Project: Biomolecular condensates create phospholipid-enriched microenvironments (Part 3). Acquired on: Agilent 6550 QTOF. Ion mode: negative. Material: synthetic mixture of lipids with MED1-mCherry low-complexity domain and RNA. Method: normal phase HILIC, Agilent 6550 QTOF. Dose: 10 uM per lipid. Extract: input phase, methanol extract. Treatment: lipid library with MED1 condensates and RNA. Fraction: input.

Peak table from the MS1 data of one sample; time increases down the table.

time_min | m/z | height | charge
26.39 | 206.015 | 9.9e3 | -
26.39 | 259.110 | 6.7e3 | -
26.41 | 957.183 | 1.4e4 | -
26.41 | 277.144 | 1.2e4 | -
26.41 | 113.989 | 1.0e4 | -
26.41 | 353.032 | 8.4e3 | -
26.41 | 211.098 | 8.2e3 | -
26.41 | 254.997 | 8.2e3 | -
26.41 | 139.998 | 7.0e3 | -
26.43 | 252.004 | 1.2e4 | -
26.43 | 936.204 | 7.7e3 | -
26.44 | 226.992 | 1.4e4 | -
26.44 | 275.056 | 1.1e4 | -
26.44 | 464.115 | 8.7e3 | -
26.46 | 294.984 | 1.1e4 | -
26.46 | 308.194 | 9.5e3 | -
26.46 | 161.020 | 9.4e3 | -
26.46 | 55.018 | 9.0e3 | -
26.46 | 249.034 | 8.4e3 | -
26.49 | 350.052 | 1.6e4 | -
26.49 | 259.002 | 7.5e3 | -
26.51 | 341.009 | 1.2e4 | -
26.51 | 165.019 | 8.8e3 | -
26.53 | 547.149 | 6.8e3 | -
26.54 | 633.186 | 1.4e4 | -
26.54 | 376.986 | 6.7e3 | -
26.56 | 102.006 | 9.6e3 | -
26.58 | 132.014 | 1.1e4 | -
26.59 | 237.055 | 3.9e4 | -
26.59 | 209.154 | 1.0e4 | -
26.59 | 158.940 | 9.1e3 | -
26.59 | 222.020 | 8.0e3 | -
26.61 | 100.012 | 9.0e3 | -
26.61 | 204.033 | 7.9e3 | -
26.63 | 192.016 | 1.6e4 | -
26.64 | 445.106 | 8.3e3 | -
26.64 | 179.013 | 7.8e3 | -
26.64 | 343.004 | 6.8e3 | -
26.64 | 255.124 | 6.3e3 | -
26.68 | 347.004 | 8.9e3 | -
26.68 | 205.030 | 7.4e3 | -
26.69 | 120.035 | 1.3e4 | -
26.69 | 87.009 | 9.3e3 | -
26.69 | 308.999 | 9.2e3 | -
26.69 | 636.085 | 7.0e3 | -
26.71 | 235.161 | 1.2e4 | -
26.73 | 358.996 | 8.2e3 | -
26.73 | 431.090 | 8.1e3 | -
26.74 | 202.999 | 8.6e3 | -
26.76 | 203.035 | 8.9e3 | -
26.76 | 235.133 | 8.1e3 | -
26.77 | 154.063 | 8.7e3 | -
26.79 | 406.095 | 8.5e3 | -
26.79 | 407.090 | 8.1e3 | -
26.81 | 180.991 | 1.1e4 | -
26.81 | 231.140 | 8.8e3 | -
26.81 | 465.112 | 8.8e3 | -
26.81 | 325.195 | 8.1e3 | -
26.81 | 222.020 | 8.0e3 | -
26.82 | 955.224 | 9.6e3 | -
26.86 | 420.109 | 9.1e3 | -
26.86 | 165.019 | 8.2e3 | -
26.86 | 254.995 | 7.7e3 | -
26.87 | 187.096 | 9.9e3 | -
26.89 | 237.056 | 3.8e4 | -
26.92 | 209.028 | 1.5e4 | -
26.92 | 205.022 | 8.5e3 | -
26.94 | 161.020 | 1.0e4 | -
26.94 | 155.071 | 1.0e4 | -
26.96 | 256.236 | 1.0e4 | -
26.96 | 102.006 | 8.5e3 | -
26.96 | 259.003 | 8.1e3 | -
26.97 | 636.085 | 9.1e3 | -
26.97 | 249.034 | 8.4e3 | -
26.99 | 222.021 | 8.5e3 | -
26.99 | 235.096 | 7.5e3 | -
27.01 | 237.059 | 3.8e4 | -
27.01 | 207.010 | 1.0e4 | -
27.02 | 406.095 | 9.0e3 | -
27.04 | 196.026 | 9.8e3 | -
27.04 | 463.117 | 8.5e3 | -
27.04 | 173.081 | 7.9e3 | -
27.09 | 61.018 | 8.7e3 | -
27.09 | 202.999 | 8.6e3 | -
27.09 | 308.194 | 8.3e3 | -
27.11 | 309.035 | 1.1e4 | -
27.12 | 355.026 | 9.3e3 | -
27.12 | 231.139 | 8.5e3 | -
27.16 | 153.014 | 1.3e4 | -
27.16 | 197.023 | 1.0e4 | -
27.16 | 431.090 | 8.6e3 | -
27.17 | 154.063 | 1.0e4 | -
27.17 | 351.041 | 8.4e3 | -
27.20 | 187.063 | 1.0e4 | -
27.20 | 279.160 | 9.0e3 | -
27.24 | 237.036 | 2.3e4 | -
27.24 | 205.024 | 9.2e3 | -
27.25 | 325.196 | 9.2e3 | -
27.25 | 55.018 | 8.7e3 | -
27.29 | 276.168 | 8.6e3 | -
27.30 | 351.046 | 8.8e3 | -
27.30 | 202.999 | 8.2e3 | -
27.32 | 406.094 | 8.8e3 | -
27.34 | 192.016 | 1.6e4 | -
27.34 | 185.155 | 1.4e4 | -
27.34 | 933.243 | 1.3e4 | -
27.34 | 296.009 | 1.2e4 | -
27.34 | 205.025 | 9.3e3 | -
27.34 | 164.041 | 9.1e3 | -
27.39 | 421.105 | 9.3e3 | -
27.42 | 192.033 | 2.7e4 | -
27.42 | 141.092 | 1.2e4 | -
27.42 | 115.076 | 1.2e4 | -
27.42 | 212.981 | 1.1e4 | -
27.45 | 193.011 | 1.7e4 | -
27.45 | 142.995 | 1.1e4 | -
27.45 | 206.015 | 9.3e3 | -
27.49 | 237.055 | 3.7e4 | -
27.50 | 223.012 | 1.0e4 | -
27.54 | 164.041 | 9.7e3 | -
27.55 | 237.035 | 2.3e4 | -
27.55 | 257.139 | 1.4e4 | -
27.55 | 309.035 | 1.0e4 | -
27.57 | 373.009 | 1.1e4 | -
27.57 | 187.063 | 1.0e4 | -
27.59 | 192.016 | 1.7e4 | -
27.59 | 188.025 | 1.2e4 | -
27.62 | 1035.992 | 1.5e4 | -
27.62 | 115.040 | 1.1e4 | -
27.65 | 75.009 | 1.5e4 | -
27.68 | 326.992 | 1.2e4 | -
27.70 | 373.009 | 1.0e4 | -
27.72 | 132.036 | 1.2e4 | -
27.73 | 157.088 | 1.2e4 | -
27.75 | 226.993 | 1.5e4 | -
27.75 | 289.240 | 1.3e4 | -
27.77 | 628.140 | 9.3e3 | -
27.80 | 192.030 | 2.4e4 | -
27.80 | 167.071 | 1.0e4 | -
27.82 | 406.095 | 1.1e4 | -
27.83 | 142.995 | 1.0e4 | -
27.85 | 942.212 | 1.1e4 | -
27.97 | 289.251 | 1.2e4 | -
27.98 | 237.054 | 3.8e4 | -
27.98 | 235.161 | 1.2e4 | -
28.00 | 132.036 | 9.8e3 | -
28.02 | 193.011 | 1.8e4 | -
28.02 | 163.040 | 1.1e4 | -
28.10 | 192.034 | 2.3e4 | -
28.11 | 237.035 | 2.1e4 | -
28.11 | 192.016 | 1.6e4 | -
28.11 | 294.984 | 9.8e3 | -
28.16 | 237.059 | 3.1e4 | -
28.23 | 237.054 | 3.3e4 | -
28.23 | 933.242 | 1.1e4 | -
28.26 | 197.081 | 1.1e4 | -
28.30 | 289.255 | 1.4e4 | -
28.38 | 296.009 | 1.1e4 | -
28.43 | 237.054 | 3.2e4 | -
28.43 | 192.034 | 2.2e4 | -
28.48 | 192.016 | 1.7e4 | -
28.51 | 289.244 | 1.5e4 | -
28.53 | 153.015 | 1.2e4 | -
28.63 | 192.034 | 2.2e4 | -
28.63 | 193.011 | 1.8e4 | -
28.63 | 252.132 | 1.3e4 | -
28.63 | 185.155 | 1.2e4 | -
28.66 | 237.053 | 3.1e4 | -
28.68 | 141.092 | 1.1e4 | -
28.73 | 399.200 | 1.1e4 | -
28.83 | 192.016 | 1.6e4 | -
28.93 | 972.139 | 1.2e4 | -
